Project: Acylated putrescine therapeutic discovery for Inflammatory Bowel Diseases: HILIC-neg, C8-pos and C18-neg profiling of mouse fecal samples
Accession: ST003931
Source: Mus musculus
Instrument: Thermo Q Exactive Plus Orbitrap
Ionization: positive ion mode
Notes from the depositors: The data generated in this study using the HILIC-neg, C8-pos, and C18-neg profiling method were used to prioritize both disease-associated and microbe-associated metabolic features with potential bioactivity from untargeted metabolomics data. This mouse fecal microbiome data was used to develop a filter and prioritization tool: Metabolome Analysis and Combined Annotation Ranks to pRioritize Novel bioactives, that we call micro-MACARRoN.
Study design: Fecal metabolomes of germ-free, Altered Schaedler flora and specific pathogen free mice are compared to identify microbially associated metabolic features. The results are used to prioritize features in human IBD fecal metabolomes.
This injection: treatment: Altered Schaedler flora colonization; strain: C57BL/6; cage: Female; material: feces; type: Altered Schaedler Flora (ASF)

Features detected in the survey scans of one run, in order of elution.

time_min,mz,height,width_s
5.37,314.306,1.8e5,4
5.37,655.488,1.1e6,5
5.37,753.616,8.4e5,5
5.37,352.321,5.9e5,26
5.37,658.474,5.6e5,6
5.37,712.514,4.2e5,3
5.37,680.989,4.0e5,6
5.37,385.346,4.0e5,3
5.37,337.205,3.5e5,4
5.37,568.055,3.3e5,1
5.37,380.219,2.0e5,6
5.38,320.198,4.9e5,5
5.38,443.351,2.8e5,6
5.38,650.476,2.7e5,5
5.38,263.237,2.5e5,6
5.38,328.233,1.9e5,4
5.38,270.279,3.6e5,4
5.39,445.368,1.0e6,5
5.39,405.278,7.4e5,5
5.39,393.278,7.0e5,3
5.39,923.639,5.8e5,4
5.39,656.492,5.2e5,5
5.39,917.622,3.8e5,3
5.39,401.197,3.7e5,7
5.39,351.221,2.5e5,5
5.39,281.247,2.3e5,4
5.39,327.229,8.8e5,4
5.39,379.216,8.8e5,5
5.39,627.434,6.9e5,4
5.39,943.716,6.1e5,2
5.39,349.212,2.3e5,3
5.39,386.363,2.1e5,4
5.39,419.293,1.9e5,3
5.39,942.719,1.8e5,3
5.39,404.282,1.8e5,5
5.40,480.405,6.2e5,4
5.40,337.167,4.1e5,4
5.40,378.232,3.5e5,5
5.40,429.319,1.9e5,3
5.40,257.267,5.5e5,32
5.40,365.200,3.4e5,5
5.40,433.387,1.9e5,3
5.40,805.576,1.8e5,5
5.41,428.316,6.1e5,3
5.41,265.143,3.0e5,7
5.41,341.186,2.4e5,4
5.41,479.313,1.9e5,3
5.41,387.182,9.7e5,7
5.41,432.384,4.7e5,4
5.41,537.700,3.1e5,5
5.41,689.404,3.0e5,7
5.41,423.326,2.7e5,4
5.41,497.431,2.7e5,8
5.41,597.521,2.4e5,6
5.41,683.387,2.3e5,4
5.41,739.533,2.1e5,7
5.41,614.448,2.1e5,3
5.42,457.331,3.3e5,4
5.42,527.380,2.2e5,4
5.42,421.306,1.1e6,6
5.43,356.316,1.8e5,4
5.43,436.342,1.9e5,8
5.44,361.271,3.5e5,4
5.44,393.199,3.2e5,8
5.44,248.136,2.0e5,6
5.45,305.247,5.9e5,7
5.45,459.347,3.5e5,6
5.45,504.306,2.5e5,5
5.45,308.295,4.4e5,5
5.45,469.185,1.9e5,4
5.45,499.340,1.8e5,3
5.46,715.512,4.6e5,5
5.46,455.170,2.9e5,5
5.47,273.258,3.5e5,4
5.47,558.386,3.1e5,5
5.47,598.318,1.9e5,5
5.47,313.250,1.8e5,3
5.47,282.204,1.8e5,11
5.47,552.710,2.3e5,5
5.48,394.330,2.2e5,7
5.48,401.209,3.8e5,5
5.48,558.051,3.4e5,5
5.49,572.727,3.4e5,5
5.49,552.376,2.7e5,7
5.49,508.702,1.8e5,5
5.50,449.154,4.7e5,10
5.50,731.521,3.2e5,7
5.50,523.043,2.6e5,6
5.50,508.367,2.5e5,6
5.51,296.220,6.9e5,8
5.51,537.718,2.1e5,5
5.51,587.737,1.9e5,7
5.51,710.010,3.0e5,6
5.52,753.534,2.8e5,7
5.52,687.495,2.5e5,7
5.52,410.315,2.2e5,5
5.52,732.022,2.2e5,7
5.53,424.283,8.3e5,4
5.53,709.509,3.7e5,5
5.53,288.922,2.3e5,6
